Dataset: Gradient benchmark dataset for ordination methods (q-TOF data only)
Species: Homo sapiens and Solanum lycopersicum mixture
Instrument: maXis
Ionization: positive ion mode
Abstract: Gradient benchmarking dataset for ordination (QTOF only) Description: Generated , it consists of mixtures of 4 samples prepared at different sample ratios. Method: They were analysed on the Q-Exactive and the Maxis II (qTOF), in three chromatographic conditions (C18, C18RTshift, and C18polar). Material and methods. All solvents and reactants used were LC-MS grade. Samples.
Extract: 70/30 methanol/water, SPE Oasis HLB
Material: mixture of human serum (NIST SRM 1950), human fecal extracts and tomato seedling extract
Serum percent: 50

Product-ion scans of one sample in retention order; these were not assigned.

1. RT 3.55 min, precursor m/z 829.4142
# m/e	RA
120.0837	35
137.0732	43
146.0612	121
194.1433	33
222.1621	31
250.1558	999
251.1269	21
251.1575	113
252.1635	34
282.1143	22
293.1284	32
294.1345	28
310.1902	92
311.1952	26
312.2061	22
338.1878	118
339.1916	38
340.1953	21
356.1932	112
357.1982	35
358.2046	21
474.2020	27
723.3430	45

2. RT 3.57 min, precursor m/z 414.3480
# m/e	RA
99.1013	843
121.0214	624
161.1342	999
189.0415	640
209.0691	702
277.0975	905
313.2116	850
331.2072	796
385.0974	663
398.3374	734

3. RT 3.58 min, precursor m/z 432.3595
# m/e	RA
109.1008	49
112.0777	64
117.0665	52
135.1202	83
139.0527	50
144.0438	148
147.1059	48
150.1274	53
159.1185	60
161.1307	190
174.9716	79
179.1224	55
204.9726	53
215.1816	56
255.2113	183
272.2093	51
273.2197	111
289.2137	93
309.1182	48
398.3422	206
399.3405	148
413.3108	57
414.3378	999
415.2774	45
415.3386	248
416.3559	884
417.3575	118

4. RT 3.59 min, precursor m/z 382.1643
# m/e	RA
134.0461	20
182.0505	999
183.0519	88
184.0471	38
194.0503	288
195.0532	21
196.0463	21
250.1126	503
251.1153	64

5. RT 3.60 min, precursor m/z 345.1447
# m/e	RA
165.0697	172
166.0785	527
167.0843	70
193.0775	48
201.0477	999
202.0503	107
203.0440	281
204.0494	27

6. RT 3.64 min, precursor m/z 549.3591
# m/e	RA
122.1007	26
124.0756	47
133.0845	39
136.1125	53
138.0648	21
166.0877	56
180.1044	36
257.1608	36
299.1779	93
300.1817	105
301.1900	999
302.1967	151
303.1760	48
339.2186	38
424.2611	814
425.2626	350
426.1980	29
426.2743	693
427.2796	221
428.2756	23
493.9917	23

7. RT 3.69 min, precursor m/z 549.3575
# m/e	RA
299.1761	470
300.1835	999
301.1869	197
302.1888	21
424.2595	110
425.2656	160
426.2695	65

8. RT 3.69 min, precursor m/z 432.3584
# m/e	RA
98.0592	42
99.0459	39
133.1024	43
138.1248	32
140.1080	215
141.1056	32
142.1224	38
144.0433	67
145.1046	51
148.1167	48
157.1041	39
159.1167	84
161.1335	66
162.1293	381
163.1266	42
166.1268	100
168.1040	42
213.1590	35
215.1838	60
243.0880	38
255.2056	43
271.2037	58
273.2243	232
396.3222	214
397.3279	108
414.2330	42
414.3367	999
415.3355	208

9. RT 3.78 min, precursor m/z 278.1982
# m/e	RA
91.0551	189
105.0705	270
115.0545	73
117.0707	348
128.0633	43
129.0699	147
141.0705	69
153.0739	34
155.0870	264
178.0797	312
179.0867	379
180.0898	51
189.0732	40
190.0781	42
191.0868	999
192.0924	203
193.1006	134
203.0860	312
204.0932	286
205.1023	453
206.1064	114
207.1194	49
217.1021	87
218.1097	703
219.1132	121
231.1184	54
233.1336	679
234.1357	106

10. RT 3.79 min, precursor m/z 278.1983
# m/e	RA
91.0551	245
103.0553	42
105.0705	356
115.0551	113
117.0708	450
118.0745	50
129.0704	151
141.0716	80
153.0701	41
155.0867	283
156.0908	39
178.0788	295
179.0858	361
180.0903	48
190.0786	53
191.0866	999
192.0923	264
193.1011	155
203.0865	333
204.0940	328
205.1021	544
206.1055	93
217.1023	135
218.1100	715
219.1140	120
231.1165	39
233.1336	550
234.1368	118

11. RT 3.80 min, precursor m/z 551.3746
# m/e	RA
119.0857	21
122.0976	21
126.0911	47
166.0896	52
180.1005	24
255.2171	36
299.1793	40
300.1858	113
301.1913	693
302.1964	131
303.1982	35
426.2752	999
427.2802	419
428.2813	84
454.2931	28
467.1482	30
549.3389	44

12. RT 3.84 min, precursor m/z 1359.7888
# m/e	RA
173.1335	106
187.1499	206
189.1652	117
191.1817	90
201.1647	203
203.1808	230
235.1341	355
245.1897	89
247.1704	116
391.3007	326
392.3020	81
409.3111	189
419.2925	216
435.2888	275
436.2944	88
437.3051	999
438.3098	346
451.2822	103
453.2996	315
454.3020	102
455.3163	551
456.3171	188
465.2998	154
471.3105	131
481.2953	279
483.3092	134
499.3072	129
953.6113	107

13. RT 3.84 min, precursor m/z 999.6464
# m/e	RA
175.1484	116
185.1357	126
187.1496	458
189.1652	117
191.1802	189
201.1648	348
203.1804	206
235.1333	537
247.1706	159
259.1725	145
391.2995	430
392.3018	161
409.3107	217
419.2936	232
435.2888	348
437.3050	999
438.3077	315
439.3211	143
451.2820	130
453.2984	354
454.3047	132
455.3136	441
456.3154	117
465.3033	123
471.3124	106
481.2940	279
482.2981	131
499.3072	106

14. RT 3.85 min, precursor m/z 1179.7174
# m/e	RA
173.1335	162
185.1323	150
187.1492	225
189.1642	135
191.1461	135
201.1647	284
203.1799	127
235.1358	192
247.1702	194
259.1702	146
391.3003	474
409.3114	314
419.2954	237
435.2892	295
437.3054	981
438.3074	269
451.2840	263
453.2978	522
454.3019	167
455.3145	999
456.3193	340
465.3015	175
471.3051	212
473.3215	133
481.2947	514
482.2991	166
483.3104	124
499.3061	183

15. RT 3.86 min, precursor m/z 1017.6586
# m/e	RA
119.0848	216
163.1479	268
173.1347	184
187.1487	522
189.1617	325
199.1501	199
201.1667	624
203.1815	277
213.1635	189
235.1354	243
249.1446	259
259.1714	180
391.2996	611
392.3037	232
409.3141	427
419.2923	313
435.2935	345
436.2965	206
437.3041	999
438.3123	344
451.2813	254
453.2986	664
455.3161	979
471.3097	412
481.2980	485
482.2965	308
483.3162	186
501.3138	181

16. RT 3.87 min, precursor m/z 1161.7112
# m/e	RA
185.1326	208
187.1496	396
191.1771	262
201.1631	430
203.1815	242
213.1711	206
233.1563	149
235.1346	259
245.1591	160
247.1687	207
259.1707	247
391.3011	577
393.3186	168
407.2907	157
409.3101	183
410.3178	193
419.2914	255
423.2898	152
435.2897	341
437.3022	999
438.3103	360
451.2798	264
453.3044	609
454.3136	169
455.3169	878
456.3176	204
481.2974	295
482.3000	217

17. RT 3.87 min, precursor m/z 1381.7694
# m/e	RA
141.0568	700
173.0805	734
203.1924	666
381.1660	709
437.3124	768
483.3152	666
701.3458	751
703.3856	999

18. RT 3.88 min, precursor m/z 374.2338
# m/e	RA
88.9831	50
113.0636	56
115.1192	77
129.0657	54
187.1516	76
206.0777	93
207.0947	91
212.9097	54
214.9996	52
219.1620	50
220.1017	142
221.1059	139
222.1240	52
233.1138	65
235.1256	408
236.1237	54
247.9352	84
249.1420	605
250.1006	55
250.1470	999
251.1483	313
269.9369	70
289.0149	57
292.9193	52
331.1318	65
355.9500	72

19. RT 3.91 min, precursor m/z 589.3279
# m/e	RA
168.1074	55
244.0760	57
297.1259	615
298.1244	90
329.0826	65
329.1100	90
439.1935	55
453.1562	56
462.1973	151
463.2032	139
464.2180	999
465.1444	114
465.2158	255
558.0154	186
559.0156	137
586.0526	55

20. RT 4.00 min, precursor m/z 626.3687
# m/e	RA
331.9522	23
393.9699	20
394.9740	39
414.2957	38
415.9794	30
456.9926	20
476.9961	29
478.0025	25
478.9922	39
479.9973	28
540.0014	47
541.0083	145
542.0074	30
559.0195	44
622.0300	43
623.0333	999
624.0338	324

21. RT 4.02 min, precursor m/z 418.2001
# m/e	RA
109.1028	27
130.0659	262
131.0686	35
145.1055	23
169.0999	24
185.1307	52
187.0778	37
201.1666	27
211.1538	23
244.0966	999
245.0991	166
251.1828	48
274.1114	25
279.2169	38
287.1137	24
289.1301	545
290.1348	66
347.2699	33
365.2843	23
366.2852	21

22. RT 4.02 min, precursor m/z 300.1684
# m/e	RA
103.0548	76
112.0738	25
115.0618	32
131.0510	140
137.0246	32
138.0912	61
141.0707	626
142.0746	105
147.0441	22
149.0631	65
168.0587	21
169.0310	20
169.0658	999
170.0705	192
173.0614	24
174.0690	31
187.0775	139
188.0759	35
197.0596	245
198.0616	29
213.0998	21
215.0681	150
216.0760	21

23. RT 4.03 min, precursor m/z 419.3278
# m/e	RA
109.1022	71
130.0668	369
131.0686	71
133.1021	68
145.1038	86
147.1177	126
157.1035	54
159.1185	84
169.1029	89
171.1166	109
173.1338	74
183.1213	79
197.1328	57
201.1654	54
225.1625	82
227.1800	73
237.1633	65
239.1804	115
243.0901	86
244.0954	999
245.1008	184
287.1166	113
289.1289	535
290.1280	112
297.2140	82
365.2794	100
366.2948	64
383.2975	103

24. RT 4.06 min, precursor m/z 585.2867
# m/e	RA
174.0896	158
226.1115	60
227.1171	80
241.1377	119
267.1123	146
269.1311	43
282.1115	146
285.1237	605
286.1288	316
287.1401	349
297.1305	50
299.1410	999
300.0336	49
300.1427	330
301.1565	119
412.1920	58
457.2242	73
476.0004	92
490.2166	56
495.2134	69
496.2229	45
550.2247	70
558.0178	280
567.2532	47
568.1723	45
568.2385	328
569.2483	185
582.2838	48

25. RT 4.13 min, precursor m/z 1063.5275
# m/e	RA
115.0396	24
127.0398	22
133.0505	20
145.0508	66
163.0621	99
295.1053	86
295.2024	26
313.2162	24
325.1144	79
331.2275	123
332.2304	29
409.2762	31
427.2870	117
428.2863	23
445.2941	999
446.2990	263
447.3057	45
607.3440	98
608.3516	43

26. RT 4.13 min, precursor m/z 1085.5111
# m/e	RA
155.0712	849
190.1077	537
199.1005	572
270.1725	560
445.3038	999
446.2956	791
915.2876	450
1083.9845	450

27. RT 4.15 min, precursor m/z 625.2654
# m/e	RA
393.9706	39
413.9770	22
415.9720	20
455.9843	29
475.9946	38
477.9885	56
540.0052	141
541.0087	36
558.0141	44
622.0291	999
623.0323	327

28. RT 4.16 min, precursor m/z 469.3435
# m/e	RA
105.0712	268
107.0857	387
119.0852	342
121.1012	440
133.1020	496
145.1015	634
147.1188	411
157.1036	229
159.1180	446
161.1336	253
173.1336	434
175.1480	458
185.1356	406
187.1500	999
188.1527	199
189.1642	293
197.1321	223
199.1476	586
201.1637	886
203.1446	518
211.1501	273
213.1637	513
217.1613	210
219.1755	522
245.1537	240
405.3145	752
406.3162	196
407.3262	209

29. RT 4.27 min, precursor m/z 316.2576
# m/e	RA
84.0727	54
85.0290	999
86.0323	154
95.0879	68
119.0512	67
144.1026	363
145.1057	95
155.1446	122
163.1173	50
169.0779	72
169.1024	70
170.0706	44
184.0261	62
239.1225	74
254.0554	114
255.0617	60
257.1767	187
258.1777	49
271.0613	51
282.0567	225

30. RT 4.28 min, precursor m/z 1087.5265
# m/e	RA
81.0350	565
99.0434	736
154.0548	519
155.0730	999
552.7430	684

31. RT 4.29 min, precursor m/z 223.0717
# m/e	RA
119.0888	129
169.0369	468
176.9871	119
191.0031	816
193.0000	141
196.9765	248
207.0340	788
208.0350	231
209.0150	999
210.0136	404

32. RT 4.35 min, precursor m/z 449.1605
# m/e	RA
86.0614	101
95.0833	88
107.0488	55
122.1066	65
143.0926	74
145.1006	113
157.0935	61
185.1345	62
197.1358	72
207.0676	78
229.1956	62
241.0808	59
249.1616	57
258.0294	71
281.2267	103
286.0276	999
287.0302	81
288.0239	233
289.0315	70
299.2387	116
303.1239	83
317.2453	71
318.0554	165
349.9634	67

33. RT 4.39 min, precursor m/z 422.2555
# m/e	RA
123.1187	52
124.0764	83
130.0412	83
130.0655	755
131.0688	257
145.1018	49
164.0696	83
166.0882	223
178.0899	52
179.1099	50
180.1036	233
185.1094	146
199.1261	230
220.1017	71
221.1140	57
235.1314	51
249.1426	106
255.1520	573
256.1598	115
279.1395	53
280.1284	49
294.1399	57
295.1455	999
296.1479	446
297.1633	273
298.1731	65
331.2196	72
405.1412	55

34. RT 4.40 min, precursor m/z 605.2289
# m/e	RA
226.9490	37
237.1074	49
256.0620	35
262.1005	39
267.1186	35
315.0447	152
316.0522	69
329.0352	50
329.0885	35
339.2182	100
406.1078	40
450.1031	47
453.2779	34
478.1547	39
479.1349	83
480.0414	43
480.0745	41
480.1295	999
481.1335	340
605.2201	70

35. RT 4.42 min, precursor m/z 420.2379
# m/e	RA
119.0502	511
123.0527	58
130.0673	185
153.0978	53
166.0875	284
172.1180	58
180.1060	127
185.1119	61
222.1116	64
224.1431	73
235.1184	62
255.1526	153
295.1446	999
296.1434	127

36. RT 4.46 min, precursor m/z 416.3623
# m/e	RA
95.0859	89
105.0711	49
107.0866	40
109.1006	56
114.0907	60
121.1001	41
124.1103	48
126.1275	52
135.1186	94
136.1228	47
145.1013	135
147.1179	152
151.1122	55
159.1170	78
161.1332	999
162.1355	98
163.1133	39
173.1336	81
199.1534	104
211.1469	36
213.1642	45
215.1793	43
255.2121	715
256.2140	146
273.2235	783
274.2255	215
398.3413	736
399.3435	214

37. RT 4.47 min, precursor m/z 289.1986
# m/e	RA
121.0935	80
123.0648	88
132.0831	69
145.0666	70
184.1147	84
189.1028	132
197.1130	71
198.0757	120
199.0880	393
200.0911	191
200.1321	116
202.0997	93
213.1053	610
214.1074	192
215.1570	161
227.1192	169
228.1272	765
229.1335	255
231.1482	170
232.1570	68
241.1488	110
242.1399	149
243.1505	999
244.1588	82
257.1650	639
258.1739	828
259.1477	369
259.1815	112

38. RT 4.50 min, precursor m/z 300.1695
# m/e	RA
79.0545	29
81.0740	25
95.0876	31
97.0149	30
105.0710	65
109.1021	74
112.0777	69
115.0572	35
131.0483	89
138.0933	72
141.0699	694
142.0754	31
145.0685	44
147.0444	55
147.1207	28
169.0654	999
170.0700	137
173.0641	26
187.0783	113
188.0816	44
197.0621	350
201.2029	29
215.0710	237
224.2442	28
242.0813	25
298.3110	35

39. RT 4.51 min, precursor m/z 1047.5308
# m/e	RA
115.0400	31
145.0496	89
163.0608	95
183.1383	20
189.0938	26
223.0693	33
259.0809	30
279.2186	36
295.1034	114
297.2203	72
315.1926	22
315.2336	192
316.2406	24
325.1205	39
393.2788	29
411.2907	122
412.2933	50
429.3021	999
430.3053	239
431.3077	55
477.2849	39
478.2803	21
573.3226	21
573.3469	30
574.3506	21
591.3522	294
592.3607	90
593.3510	29

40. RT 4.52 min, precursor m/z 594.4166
# m/e	RA
84.0826	310
93.0715	81
95.0855	97
105.0718	166
107.0866	297
109.1019	158
123.1188	84
133.1062	66
135.1164	117
144.1026	438
145.1041	108
147.1189	153
148.1222	44
149.1323	70
150.1321	44
161.1339	84
162.1331	46
175.1495	61
201.1262	46
246.1277	82
288.1468	101
304.0630	44
304.1394	816
305.1397	66
306.1554	999
307.1548	191
336.1785	46
477.2818	50

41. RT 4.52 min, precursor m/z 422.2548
# m/e	RA
108.0812	66
126.0917	38
130.0658	999
131.0690	129
150.0910	43
168.1031	398
169.1086	25
180.1032	420
293.1881	71
295.1437	53

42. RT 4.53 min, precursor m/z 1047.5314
# m/e	RA
138.0649	32
145.0503	97
154.0441	30
155.0704	33
163.0511	62
185.1340	37
217.0850	38
229.1562	61
259.0831	51
279.2157	71
295.1072	124
297.2226	37
315.2320	183
325.0901	48
325.1193	55
411.2890	130
412.2924	49
429.3024	999
430.3015	176
431.3101	96
562.2225	54
573.3434	36
591.3509	335
592.3586	103
698.6551	30

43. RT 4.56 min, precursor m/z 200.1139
# m/e	RA
89.9420	65
106.0671	177
107.0736	128
108.0422	60
109.0536	999
110.0594	105
149.0194	44
155.0734	44
167.0745	36
180.0820	41
181.0899	36
185.0843	48
196.0742	44
198.0890	75

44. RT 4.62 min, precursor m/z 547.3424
# m/e	RA
255.1496	403
256.1542	89
271.1469	39
362.2213	33
422.2442	999
423.2465	280
424.2522	34

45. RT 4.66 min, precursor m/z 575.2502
# m/e	RA
121.0297	45
202.0856	49
330.0979	656
331.0947	108
337.1932	88
408.1396	73
450.1559	999
451.1547	321
490.0154	71
550.3014	47

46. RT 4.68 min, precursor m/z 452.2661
# m/e	RA
130.0682	56
131.0685	58
136.0754	45
148.0757	49
149.1377	47
160.0772	999
161.0778	105
180.1004	193
211.1456	46
213.1658	50
217.1268	44
241.1944	48
251.1336	50
310.9682	43
326.1486	73
343.2630	47

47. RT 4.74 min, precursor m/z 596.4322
# m/e	RA
81.0718	77
84.0745	66
95.0856	97
105.0709	41
109.0301	34
121.1019	73
122.1066	53
124.1203	41
137.1329	46
144.1020	266
149.1331	104
163.1080	43
163.1462	57
164.1475	39
177.1620	35
181.0513	32
223.2048	50
280.0613	33
288.1454	130
289.1479	39
297.1303	42
304.1380	366
305.1497	80
306.1092	54
306.1560	999
307.1645	119
440.1559	34
470.2525	35

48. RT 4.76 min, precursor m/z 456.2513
# m/e	RA
119.0861	49
123.0437	55
133.1009	83
135.0789	85
147.0821	232
148.0907	106
149.0963	438
152.1197	51
159.0801	280
161.0965	478
165.0925	290
173.0991	62
175.1125	144
187.1138	505
188.1176	133
189.1252	173
201.1282	72
205.1268	75
215.1425	94
230.1637	60
257.1833	118
267.1726	94
280.3029	78
281.3051	60
285.1847	313
286.1857	48
303.1978	999
304.2004	277

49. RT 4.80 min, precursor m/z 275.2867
# m/e	RA
88.0758	229
102.0937	213
106.0877	343
191.0901	48
203.9427	53
212.2379	115
213.9235	77
230.2494	250
256.2244	66
256.2635	999
257.2675	168

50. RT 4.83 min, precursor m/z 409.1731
# m/e	RA
133.0283	452
240.0688	482
271.0936	482
272.0989	629
284.1054	517
337.2019	458
339.2177	999
340.2218	605
357.2252	600
375.0585	458

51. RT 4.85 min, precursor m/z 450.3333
# m/e	RA
121.1014	116
133.1009	198
135.1185	120
147.1200	128
149.1359	130
158.0831	210
159.1189	164
161.1339	290
175.1479	241
177.1291	179
185.1347	103
187.1479	154
189.1653	230
199.1498	113
201.1661	558
211.1499	141
213.1633	163
215.1830	325
229.1588	190
238.1465	139
239.1807	122
252.1603	167
321.2598	494
322.2630	159
339.2687	853
340.2706	188
414.3034	999
415.3022	215
